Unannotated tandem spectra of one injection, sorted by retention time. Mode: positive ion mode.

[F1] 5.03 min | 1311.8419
899.1942 513;
882.2182 504;
542.0505 484;
474.0566 813;
455.0889 930;
454.0819 3311;
453.0845 3970;
452.0846 10000;
432.1036 1046;
430.1091 494;
378.2417 533;
374.2346 465;
333.3169 610;
244.9980 504

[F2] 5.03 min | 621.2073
617.8887 7383;
582.1862 7077;
577.1261 6924;
556.8295 7230;
538.4514 8003;
453.1211 6924;
447.8240 7537;
378.0830 10000;
357.0378 7077;
335.0851 10000;
331.2055 6924;
309.1397 8003;
283.0664 7230;
264.9944 8003

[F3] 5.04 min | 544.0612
542.3332 8726;
533.5533 9454;
477.0523 7089;
474.0685 7635;
469.0528 9272;
433.9418 8908;
284.9514 7635;
280.0974 10000;
265.0527 7271;
249.0583 10000;
241.9856 8180;
146.0176 8544;
144.1024 7999;
107.0496 8544

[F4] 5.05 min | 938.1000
476.0559 2408;
345.1739 2163;
291.1396 3020;
282.1530 2367;
280.1575 4570;
249.1243 2123;
235.1521 2123;
221.1359 2000;
194.0803 2205;
183.0838 3591;
182.0792 10000;
121.0969 2000;
116.1153 2205;
99.0841 3062

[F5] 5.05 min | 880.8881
672.1080 2245;
564.2275 2194;
512.8455 2092;
506.0578 2296;
469.0960 2347;
454.0892 3674;
453.0985 3315;
453.0828 2908;
452.1624 3113;
452.0892 10000;
384.4720 2551;
353.0664 2500;
266.1524 2603;
209.9717 2754

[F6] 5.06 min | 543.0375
540.1432 8659;
513.1385 6349;
479.8037 9040;
474.0750 7694;
468.8460 6925;
407.2067 6925;
335.0743 10000;
332.1081 7500;
327.0964 8659;
319.1578 7119;
306.0785 7500;
240.0051 6734;
232.0827 7885;
187.1088 7885

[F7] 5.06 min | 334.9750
333.1353 3982;
277.0669 10000;
261.0694 4629;
245.9710 5649;
219.0661 4075;
217.0617 5000;
195.0232 5371;
191.0673 3982;
190.0631 4536;
187.1115 4629;
149.1284 4260;
149.0977 3889;
143.9925 4167;
135.1296 5557

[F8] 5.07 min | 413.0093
396.0470 7666;
364.1051 10000;
358.7511 5335;
355.9182 6668;
329.0576 5168;
327.1541 5834;
316.8474 5335;
308.3321 6002;
271.9568 6333;
241.0763 8001;
235.1308 6500;
230.9895 6500;
192.0634 6999;
157.9524 7334

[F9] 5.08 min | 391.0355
280.0817 916;
279.0851 1399;
278.0845 10000;
250.0808 1190;
235.0701 1785;
234.0547 900;
225.9836 884;
193.0721 1608;
192.0664 5000;
177.0422 1464;
175.0453 868;
174.0566 948;
151.0605 933;
148.0429 964

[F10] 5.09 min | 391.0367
280.0824 1632;
279.0868 1555;
278.0838 10000;
250.0871 1311;
246.1130 1093;
226.8669 797;
220.0418 951;
217.0470 1028;
192.0644 5488;
191.9833 681;
189.0768 707;
165.0593 758;
162.0547 720;
129.1563 668

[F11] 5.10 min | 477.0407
219.1019 5854;
218.0793 2439;
217.0871 10000;
189.0848 3088;
185.1063 3779;
170.0985 2642;
170.0611 3455;
159.0912 3821;
158.0887 5161;
143.0751 4958;
133.1059 2683;
124.9723 2317;
124.0507 2399;
105.0757 2764

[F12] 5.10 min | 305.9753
273.0014 3689;
262.0467 3606;
219.0985 5410;
215.0519 4263;
209.0251 7378;
187.1088 4016;
166.9903 3936;
166.0105 3853;
165.0477 4343;
164.9972 5820;
151.0213 10000;
148.0642 4753;
119.0828 4180;
107.0496 3853

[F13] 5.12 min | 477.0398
245.1141 2388;
219.2368 1584;
219.1014 6006;
217.0846 10000;
203.0638 3357;
188.0712 2388;
177.0574 1986;
170.0917 1820;
170.0634 4043;
168.0816 2837;
158.0883 1938;
144.0800 2246;
130.0651 2861;
118.0664 3145

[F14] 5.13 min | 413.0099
329.1837 6528;
282.0459 5000;
242.0845 6631;
241.0847 7451;
237.0023 4897;
227.8904 5713;
200.0468 4795;
187.0515 5713;
177.0600 5508;
165.0643 4795;
121.0673 5000;
119.0843 10000;
105.0655 4897;
103.0576 4897

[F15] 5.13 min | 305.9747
249.0456 3333;
246.1216 4888;
231.0800 4666;
221.0736 3999;
218.0802 3000;
209.0248 10000;
202.8689 3445;
192.0742 4778;
190.0467 2778;
186.0484 4888;
175.8887 4888;
161.0236 3555;
151.0210 3889;
109.0625 4556

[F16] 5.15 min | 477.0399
393.9665 3333;
348.3964 2993;
294.1208 3108;
267.0904 2825;
219.1033 3108;
217.0865 3672;
215.0696 3108;
189.0571 5479;
188.0668 4463;
159.0675 2769;
158.0939 2712;
156.9909 2993;
138.0535 2993;
130.0676 10000

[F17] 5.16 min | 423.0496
402.2541 4526;
382.1266 4841;
339.2223 4841;
323.2243 3474;
266.1883 4946;
221.1361 5264;
179.9640 5366;
176.8908 5791;
149.0638 4526;
143.0913 6211;
119.0612 10000;
107.0662 4211;
105.0697 4946;
100.9571 3894

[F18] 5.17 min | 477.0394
246.1243 3093;
245.1172 2991;
231.1167 3401;
219.1021 5259;
218.0852 3093;
217.0870 9795;
188.0716 2886;
168.0815 3608;
159.0891 4158;
154.0671 3196;
146.0601 3025;
131.0669 2920;
130.0656 10000;
118.0650 3438

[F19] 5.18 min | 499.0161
455.1408 4749;
388.9108 4546;
327.0753 4849;
322.0519 4041;
313.0966 10000;
245.1543 4646;
241.9334 4343;
241.0859 4849;
200.8983 4141;
164.9317 4041;
149.0785 4949;
107.9701 4041;
102.0581 4646;
99.0010 5557

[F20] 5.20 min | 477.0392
219.0974 3416;
217.0846 5464;
213.1020 2976;
203.0677 6001;
188.1258 3074;
175.0772 4731;
161.0769 2878;
161.0567 2781;
159.0923 10000;
158.0815 3853;
156.0820 2683;
155.0691 3708;
143.0857 4585;
130.0652 6831

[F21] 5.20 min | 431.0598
416.1797 10000;
365.1009 3964;
356.0910 3784;
262.0610 4413;
219.1119 5135;
203.0690 4055;
196.0924 3784;
193.0162 4323;
176.0421 3513;
166.0478 5767;
165.0901 3513;
153.0139 4323;
149.0322 4145;
95.1226 4055

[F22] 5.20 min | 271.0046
230.1887 2354;
229.0502 7114;
228.0744 3049;
215.0339 3423;
203.0336 2566;
195.1123 2354;
187.0371 3850;
173.0577 4170;
159.0464 10000;
155.0567 2300;
131.0502 8022;
117.0717 2460;
115.0518 2727;
103.0577 5078

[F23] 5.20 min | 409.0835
310.1541 10000;
302.1601 2397;
283.1735 1910;
282.1636 4719;
274.9221 1798;
256.1108 3557;
241.0887 1835;
240.1068 2922;
214.1059 1985;
187.2069 1910;
186.1123 3596;
185.1076 8013;
144.0813 7979;
123.9976 1873

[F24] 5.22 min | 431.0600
417.1795 3749;
416.1823 10000;
310.6673 3044;
304.2774 3044;
287.2035 2609;
262.0571 5328;
233.0388 2935;
219.1108 5056;
191.0694 2664;
178.0505 3915;
169.0826 2882;
153.0153 3044;
131.0746 2827;
117.0651 2609

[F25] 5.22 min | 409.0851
312.1517 1150;
311.1564 2373;
310.1565 10000;
283.1648 1121;
282.1592 5835;
256.1090 1092;
213.0980 1602;
212.1026 1470;
211.0851 1208;
186.1092 1033;
185.1075 7192;
183.0945 1442;
168.0774 1339;
144.0798 4570

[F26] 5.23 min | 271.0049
229.0485 4077;
215.0406 2330;
199.0826 3154;
191.9723 3010;
187.0424 7183;
184.0565 2379;
159.0435 10000;
145.0628 3350;
142.1855 2815;
136.0450 2524;
133.0370 2427;
132.0425 2427;
131.0490 8691;
100.0850 2717

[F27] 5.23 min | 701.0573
590.1949 692;
565.1220 692;
449.1982 570;
433.2191 1072;
432.2050 2727;
431.2030 10000;
416.1659 597;
398.3474 556;
314.9406 624;
306.8589 556;
280.9474 611;
192.8668 801;
147.9698 651;
107.9658 760

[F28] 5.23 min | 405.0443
310.1530 3311;
285.1934 780;
230.0587 815;
220.0245 832;
217.0851 745;
213.0340 745;
196.1115 710;
185.1061 1647;
145.0848 815;
144.0819 10000;
144.0498 832;
143.0711 1733;
140.0647 693;
132.1409 710

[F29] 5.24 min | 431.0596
416.1859 10000;
394.0489 5743;
302.9013 5650;
267.3061 3983;
249.2278 4907;
239.0655 4169;
219.1160 8245;
213.0833 4169;
193.0732 6578;
191.0692 4907;
177.0123 4262;
165.0720 4169;
162.0876 3983;
119.0827 5279

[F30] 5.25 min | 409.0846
311.1586 2329;
310.1527 10000;
282.1584 1866;
256.1132 1250;
241.0866 925;
212.0938 856;
211.0831 1233;
185.1076 4348;
157.8772 1010;
157.0929 959;
145.0849 1027;
144.0813 4211;
118.0728 891;
99.9218 993

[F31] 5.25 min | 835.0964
433.2101 1124;
432.2051 1626;
431.2034 10000

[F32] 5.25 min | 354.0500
347.0858 1255;
239.1640 1505;
214.9117 1649;
203.9163 1470;
194.0792 1111;
178.0944 1899;
177.0812 1685;
170.0882 1720;
169.0748 681;
163.0301 1290;
136.0463 1505;
135.9080 717;
135.0434 10000;
107.0475 1433

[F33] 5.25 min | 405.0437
310.1620 1545;
282.1756 1312;
274.9717 1283;
211.0892 1312;
189.0915 2537;
169.0230 1342;
159.0848 1312;
155.0342 1487;
146.0915 1837;
145.0874 2012;
144.0793 10000;
143.0748 1312;
128.0773 1632;
121.0652 1428

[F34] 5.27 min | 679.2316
677.0520 6375;
640.9208 6810;
634.9991 6959;
625.5605 6810;
619.6509 7102;
615.1655 10000;
565.7693 6375;
432.2039 7972;
331.2070 7245;
292.9284 6375;
242.0226 8986;
232.9505 6231;
156.9532 7394;
99.0840 7829

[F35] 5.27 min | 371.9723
303.0633 1207;
268.2689 1407;
243.8932 1265;
226.0168 1149;
225.0127 2126;
224.0229 2069;
223.0152 10000;
210.0725 1437;
205.1145 1494;
195.0227 4397;
177.0229 1207;
132.0624 1494;
116.0626 1494;
103.0555 1149

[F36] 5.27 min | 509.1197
437.2330 10000;
434.2153 2803;
431.2096 4561;
342.9969 2966;
341.1857 2803;
311.1499 2913;
298.1530 3132;
296.1186 3572;
282.1161 2803;
210.1187 2856;
198.1344 2803;
185.1103 2747;
183.0978 3132;
159.0912 5439

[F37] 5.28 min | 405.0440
396.8827 2805;
339.2292 4246;
318.2302 2590;
277.9496 3167;
219.0718 3093;
203.0787 3740;
187.0433 2590;
177.0494 3022;
168.9713 2590;
158.1023 2661;
146.0609 3022;
144.0812 10000;
143.0673 2661;
115.0538 3093

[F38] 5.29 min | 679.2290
668.8970 5463;
615.2743 5463;
609.7084 5696;
545.3546 5115;
507.1057 4881;
451.8467 5115;
442.1310 5115;
431.2056 4881;
425.2173 5000;
399.7905 5811;
331.2054 4881;
325.0406 5930;
255.1603 5000;
222.9122 10000

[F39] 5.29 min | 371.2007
283.1534 1937;
269.2758 5176;
269.2673 4268;
268.2608 7075;
245.9491 2174;
225.0145 3557;
223.0165 10000;
212.9265 2411;
197.0244 2174;
195.0207 2688;
176.1581 2134;
160.0550 2213;
151.0114 2015;
132.0608 1699

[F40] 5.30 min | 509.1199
438.2331 5991;
437.2344 10000;
390.8514 2371;
327.1730 2112;
325.1734 2112;
285.1294 2284;
255.1494 2328;
237.1503 2371;
194.0931 2328;
185.1066 5215;
184.1045 2156;
183.0835 4482;
129.8947 2585;
95.0449 2156

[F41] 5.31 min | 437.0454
359.2148 8440;
350.9640 7346;
338.1122 6564;
335.1252 7192;
307.1378 6252;
303.1152 10000;
259.0826 6876;
219.8120 7034;
207.0604 6252;
205.9135 9376;
204.0699 5782;
159.0397 6722;
133.0278 5782;
120.0709 5782

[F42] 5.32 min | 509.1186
437.2323 10000;
368.1874 2878;
363.1940 3789;
343.1879 3838;
340.1882 2627;
312.1495 3081;
299.1541 3081;
284.1423 2727;
238.1310 2727;
197.1072 8535;
184.0952 3586;
159.0928 7173;
146.0609 2778;
95.0488 3030

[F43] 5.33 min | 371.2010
369.4368 2462;
349.9990 4329;
335.0706 4553;
285.9131 2462;
276.0649 2164;
271.0090 2388;
269.2727 3433;
268.2648 10000;
260.8925 2612;
226.1390 2761;
218.0950 2612;
215.0490 4104;
197.0239 2761;
128.9483 2910

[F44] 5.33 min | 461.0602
388.2111 2281;
292.8638 2114;
284.1461 3523;
284.0920 2214;
283.0965 1510;
241.0961 1677;
230.0436 1577;
214.0112 1644;
213.0972 1577;
200.9234 1510;
174.0933 1711;
116.0616 1577;
106.0716 1846;
105.0712 10000

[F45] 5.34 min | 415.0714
326.8519 502;
157.1004 513;
149.1243 558;
144.0927 513;
135.0789 1305;
133.0655 847;
120.0893 1160;
119.0857 10000;
119.0306 535;
117.0686 1483;
107.0874 892;
106.0408 546;
104.0589 558;
103.0528 948

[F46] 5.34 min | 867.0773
455.1677 2295;
454.1683 2639;
453.1649 10000

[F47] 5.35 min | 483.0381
481.2562 10000;
391.1583 5285;
369.7700 9570;
322.0405 8140;
295.1570 6855;
294.0136 6140;
259.1756 7855;
259.0857 8285;
245.0883 6140;
219.1720 5430;
197.9188 5570;
168.9946 4570;
168.0541 4570;
145.0068 5430

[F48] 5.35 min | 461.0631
312.1289 1813;
285.1582 1438;
284.1413 5342;
278.3181 1438;
265.0753 1594;
241.1194 1625;
227.1187 1531;
225.9504 1531;
215.1218 1656;
200.0909 1438;
186.0892 2094;
179.0172 1813;
174.0906 2063;
105.0677 10000

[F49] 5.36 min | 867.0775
456.1665 410;
455.1656 1027;
454.1689 3066;
453.1656 10000

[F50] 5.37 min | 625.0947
356.1941 1030;
355.1891 3372;
285.1389 1669;
283.1194 1207;
272.1217 1787;
271.1218 10000;
256.1017 1148;
213.1558 674;
213.1205 817;
212.1173 2698;
171.1695 781;
160.0753 710;
142.0621 1621;
130.0715 828

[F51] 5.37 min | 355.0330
259.1207 1616;
218.0842 2725;
217.0822 10000;
185.0610 2786;
181.0495 1587;
171.0862 1826;
163.0392 2725;
160.9831 1437;
160.0526 1497;
156.0543 1497;
146.0656 1556;
129.0702 1467;
128.0614 1497;
116.0550 1407

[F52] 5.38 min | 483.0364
464.8933 7896;
353.0846 7718;
323.0519 7197;
322.0459 7019;
277.0344 8595;
273.0636 7197;
254.0645 6669;
235.1151 8595;
223.1409 8245;
208.0924 7896;
181.0654 7546;
179.0996 8245;
135.0045 6669;
132.9932 10000

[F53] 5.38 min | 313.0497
284.1218 1140;
272.1250 1824;
271.1251 8057;
270.1098 1642;
269.1070 2432;
257.1007 2250;
256.0973 10000;
255.0890 2842;
254.0936 1079;
243.1073 775;
228.0854 1018;
167.0724 1246;
166.0809 836;
142.0619 1960

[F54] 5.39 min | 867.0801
627.0047 506;
565.8779 565;
544.1186 600;
506.8186 506;
455.1660 1165;
454.1676 2705;
453.1663 10000;
449.1091 541;
402.0418 576;
360.0901 612;
327.2689 565;
320.6561 529;
291.1902 518;
245.1879 494

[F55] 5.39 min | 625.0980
622.4207 1187;
356.1990 1461;
355.1889 1294;
324.1522 1005;
285.1344 2299;
284.1198 1066;
283.1252 2101;
272.1273 2496;
271.1217 10000;
270.1085 1020;
257.1025 1263;
212.1239 1567;
171.0915 1400;
142.0620 1583

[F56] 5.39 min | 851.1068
831.8124 950;
808.0154 1191;
533.9437 864;
441.9298 708;
439.2007 760;
438.1958 2556;
437.1900 10000;
235.9246 674;
220.2516 708;
214.0372 812;
208.7936 777;
152.0747 1053;
139.1521 933;
133.1057 674

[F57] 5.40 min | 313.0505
272.1206 1927;
271.1216 4980;
270.1163 1547;
269.1092 1868;
257.1015 2932;
256.0988 10000;
255.0934 944;
254.1043 1044;
228.0824 964;
181.7973 1044;
179.0677 1044;
171.0004 1024;
154.0658 1144;
115.0495 1024

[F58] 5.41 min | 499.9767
446.0837 2469;
444.0824 3994;
273.1074 1104;
245.0487 2085;
217.0471 1886;
205.0501 10000;
177.0512 1216;
168.0388 1403;
166.0414 7158;
164.0281 1092;
154.0434 1600;
131.0735 2915;
130.0669 1439;
125.0173 1663

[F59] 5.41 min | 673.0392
437.1981 5283;
373.0994 4944;
329.2198 5506;
320.8273 4833;
319.1964 4721;
301.0674 4944;
289.1562 6182;
288.1609 10000;
277.0975 6405;
276.7166 5844;
273.1855 6182;
273.0078 4833;
141.0651 6182;
124.0839 5283

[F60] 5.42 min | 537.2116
489.1429 9199;
482.1735 8799;
401.2841 9399;
354.9197 8198;
349.1801 9600;
304.0655 7402;
288.1012 10000;
274.0579 7402;
259.9513 10000;
255.8856 7998;
253.0758 8198;
209.0985 7598;
158.9669 9399;
133.9798 8599

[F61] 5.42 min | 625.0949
355.1893 3044;
298.1289 826;
285.1375 3433;
284.1244 1071;
283.1200 4104;
272.1270 3420;
271.1231 10000;
265.3151 723;
259.9834 723;
257.1031 1084;
256.0986 2903;
212.1154 2659;
185.1113 942;
156.0818 697

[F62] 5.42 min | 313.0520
272.1309 812;
271.1216 5996;
270.1155 927;
269.1044 2495;
257.1012 1472;
256.0981 10000;
255.0950 2734;
254.0942 851;
253.1075 660;
191.0743 631;
156.0779 736;
154.0661 861;
143.0692 631;
142.0655 1721

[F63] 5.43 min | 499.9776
446.0770 1451;
445.0809 1392;
444.0825 2281;
245.0424 2104;
217.0485 1385;
205.0488 7334;
194.0341 1333;
168.0390 3542;
166.0416 10000;
164.0233 1105;
154.0414 1536;
131.0726 2517;
130.0663 1006;
125.0161 1960

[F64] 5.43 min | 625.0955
356.1898 930;
355.1904 2194;
326.1599 588;
286.1406 573;
285.1394 1846;
284.1274 501;
283.1208 1937;
272.1252 2524;
271.1222 10000;
256.0989 2705;
212.1188 1621;
185.1079 803;
171.0927 460;
142.0626 547

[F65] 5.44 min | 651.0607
616.3563 3125;
468.1635 4751;
466.1768 7061;
357.2975 3188;
327.0798 3313;
301.0622 5439;
295.0547 4250;
249.0270 5498;
225.0122 4624;
223.0491 3313;
223.0161 5874;
158.1146 10000;
140.1041 7939;
112.1131 4624

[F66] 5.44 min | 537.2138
535.1569 8396;
517.1862 7201;
495.3120 8000;
465.1859 7597;
437.2194 9396;
421.2256 10000;
401.2087 8396;
342.1132 7000;
322.0516 8396;
311.0113 10000;
293.2183 8799;
209.0931 6799;
195.0344 8799;
174.1039 9799

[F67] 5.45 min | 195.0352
185.0645 3389;
174.9794 3555;
167.0675 3472;
150.0568 2976;
149.0602 3472;
142.0432 3967;
137.0183 4380;
128.0099 4875;
125.0903 3057;
121.0675 4380;
121.0268 10000;
109.9979 4297;
97.9939 3884;
95.0510 4629

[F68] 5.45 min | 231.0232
211.0637 1488;
187.1116 1142;
168.0904 519;
164.0449 1522;
163.0403 10000;
160.0731 1107;
148.1103 1592;
135.0416 1558;
126.9941 1142;
119.0549 1592;
110.8595 1592;
108.0507 3079;
107.0497 7300;
105.0860 1937

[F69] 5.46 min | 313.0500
283.1276 620;
272.1269 901;
271.1210 4333;
270.1177 1036;
269.1072 1011;
257.1031 1215;
256.0982 10000;
255.0928 1895;
244.1100 603;
242.0954 714;
184.0855 493;
167.0705 680;
130.0626 501;
126.0090 510

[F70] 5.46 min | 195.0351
183.1012 2179;
169.0826 2949;
167.0622 2886;
150.0640 2051;
149.0596 10000;
148.9275 2244;
138.9527 2435;
122.0306 2115;
121.0254 5513;
107.0763 1282;
105.0716 1794;
95.0473 2115

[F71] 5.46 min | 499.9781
444.0872 4849;
261.1143 4470;
245.0314 4016;
234.0697 3484;
227.0677 3484;
219.1043 4470;
207.0804 3635;
205.0492 6211;
184.0099 4016;
168.0421 3635;
166.0419 10000;
139.0302 3560;
131.0730 3940;
130.0898 4092

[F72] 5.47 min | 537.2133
535.3292 1907;
535.1687 10000;
534.1650 9688;
422.0753 1625;
323.0366 2250;
293.0837 1562;
277.0644 1500;
266.0256 1594;
235.1306 1656;
225.0180 1469;
205.0405 1531;
190.1173 1781;
135.0855 1969;
109.0459 1469

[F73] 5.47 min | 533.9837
468.1824 6035;
466.1754 6860;
329.0783 9256;
327.0690 10000;
323.0400 8262;
303.0581 6279;
265.1200 5948;
265.0910 6773;
234.1061 8343;
232.0795 5703;
223.0058 8180;
206.0449 5703;
167.1359 7605;
140.1047 7930

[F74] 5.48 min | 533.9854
506.0857 5784;
468.1732 8506;
329.0751 5581;
327.0770 7283;
325.0362 9324;
301.0602 5581;
268.0855 7892;
242.0725 8371;
225.0142 7142;
223.0144 10000;
206.0486 6057;
190.1187 7283;
176.1077 6192;
167.1301 8912

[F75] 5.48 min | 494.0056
328.0792 5386;
327.0741 4011;
303.0574 2417;
301.0627 4504;
249.0296 3845;
225.0098 3845;
223.0151 10000;
194.1189 2856;
169.0590 2803;
167.1292 6978;
141.1098 2637;
140.1071 4231;
123.9485 2693;
95.0855 2472

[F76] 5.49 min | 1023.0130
495.1725 513;
494.1709 1277;
469.1763 762;
468.1733 2590;
467.1779 2646;
466.1768 10000;
327.0767 1511;
301.0608 1002;
194.1172 950;
167.1296 1458;
166.1221 550;
141.1095 461;
140.1061 2708;
112.1115 475

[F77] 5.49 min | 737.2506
694.9697 6764;
569.1477 6618;
550.6277 8675;
550.1162 9704;
536.1622 10000;
508.1138 5735;
507.0915 5590;
505.1527 5735;
471.1750 6177;
466.1703 6322;
331.2012 6031;
271.1559 5590;
135.0784 7647;
119.0847 7943

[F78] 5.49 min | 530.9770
506.1073 4802;
467.1797 3540;
466.1743 10000;
328.0841 3259;
327.0788 7500;
323.0407 3511;
301.0660 5532;
293.1148 2893;
250.0746 3259;
224.0586 4551;
223.0140 6377;
206.0452 3933;
167.1291 7246;
140.1075 4944

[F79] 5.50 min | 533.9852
468.1787 7458;
466.1772 7539;
327.0787 9180;
301.0630 6967;
250.0753 7787;
224.0579 8030;
223.0095 10000;
206.0467 7787;
196.0621 9423;
166.1248 7291;
148.0788 9914;
140.1080 9590;
138.1248 7048;
95.0819 7701

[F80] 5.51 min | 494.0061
369.0972 3691;
356.1360 4153;
329.0649 3923;
328.0764 3691;
327.0812 3845;
312.9730 4846;
301.0676 8384;
225.0154 3462;
223.0124 7925;
195.0872 3770;
156.0397 3538;
146.8993 3462;
140.1048 10000;
138.1259 3616

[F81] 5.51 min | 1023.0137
494.1705 1284;
469.1750 846;
468.1746 3020;
467.1765 3323;
466.1763 10000;
372.1057 621;
328.0773 749;
327.0746 1600;
301.0652 1631;
194.1166 1059;
167.1300 1790;
166.1219 809;
141.1133 591;
140.1066 3499

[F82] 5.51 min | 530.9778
529.2090 3215;
524.1147 4438;
468.1683 5049;
466.1744 10000;
443.2034 2908;
329.0755 4438;
327.0826 4846;
300.8917 2856;
251.0917 2805;
223.0195 6069;
197.0474 3623;
166.1196 4336;
157.0108 3010;
140.1091 4746

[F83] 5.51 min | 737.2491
734.4863 8653;
689.1023 8461;
644.7921 8653;
643.5949 8076;
616.6184 7883;
567.1200 10000;
558.1221 8268;
545.4109 8653;
537.1687 7691;
497.1121 8653;
455.4164 9615;
423.8936 8268;
409.4631 8845;
373.1844 9230

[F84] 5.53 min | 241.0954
197.1165 1583;
194.0618 3860;
184.0994 1428;
184.0751 3706;
176.2060 2124;
169.0841 4170;
168.0777 10000;
167.0749 9497;
166.0638 1621;
152.1635 1583;
146.9574 1544;
143.1771 2240;
142.0671 1892;
139.0559 1390

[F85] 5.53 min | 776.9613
538.4109 1619;
537.3939 1714;
534.1567 3269;
437.1857 2349;
433.0856 3523;
368.1234 4634;
367.1239 10000;
340.8815 1809;
332.7509 1873;
284.0943 3555;
230.0390 2317;
229.0325 2634;
225.0454 1460;
128.9485 2952

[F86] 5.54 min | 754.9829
751.5646 1992;
518.2156 1951;
378.1098 2236;
377.1162 10000;
327.1350 1951;
292.0625 3088;
281.0280 2155;
262.1096 1951;
261.1007 2114;
260.0917 8008;
220.0652 3821;
191.0582 1992;
173.8048 2277;
128.9598 2114

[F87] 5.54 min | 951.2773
740.7350 1092;
684.0289 1067;
555.9010 1116;
538.3887 1538;
537.3837 1737;
439.2331 1489;
438.2003 4143;
437.1946 10000;
435.1707 1538;
360.1062 1092;
348.0587 1067;
340.8191 1092;
303.1164 2507;
259.0510 1116

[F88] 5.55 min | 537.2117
448.2112 6925;
376.1893 7116;
370.2106 9809;
349.0688 7306;
347.9134 6728;
332.9356 9613;
276.0584 8462;
246.8927 8653;
181.0281 7116;
177.9830 7497;
170.0052 10000;
167.1232 8462;
160.9278 6538;
116.0681 8653

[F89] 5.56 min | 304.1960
277.1015 3496;
257.0365 3984;
219.0926 3008;
215.2066 975;
213.2482 2764;
212.2362 10000;
210.0294 4714;
185.0076 2520;
172.0432 3252;
139.0162 3088;
136.0450 4390

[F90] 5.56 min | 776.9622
557.1678 2222;
553.1397 2910;
433.0841 10000;
404.7125 2487;
388.1806 2593;
374.9084 2539;
368.1230 3967;
367.1228 2856;
335.8289 2222;
326.0283 2380;
284.0851 2698;
230.0255 2222;
218.9189 2222;
201.0476 2487

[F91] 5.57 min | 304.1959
256.1311 2966;
237.0237 2345;
214.2005 897;
213.2462 3655;
212.2349 10000;
165.9452 3103;
153.0681 3035;
121.0937 759;
98.9732 759

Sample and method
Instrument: maXis
This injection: material: natural product library compound MLS000563041; method: Bruker maXis qTOF, positive ESI, C18 reversed phase LC-MS/MS; run type: standard
Title: NIH Natural Products Library
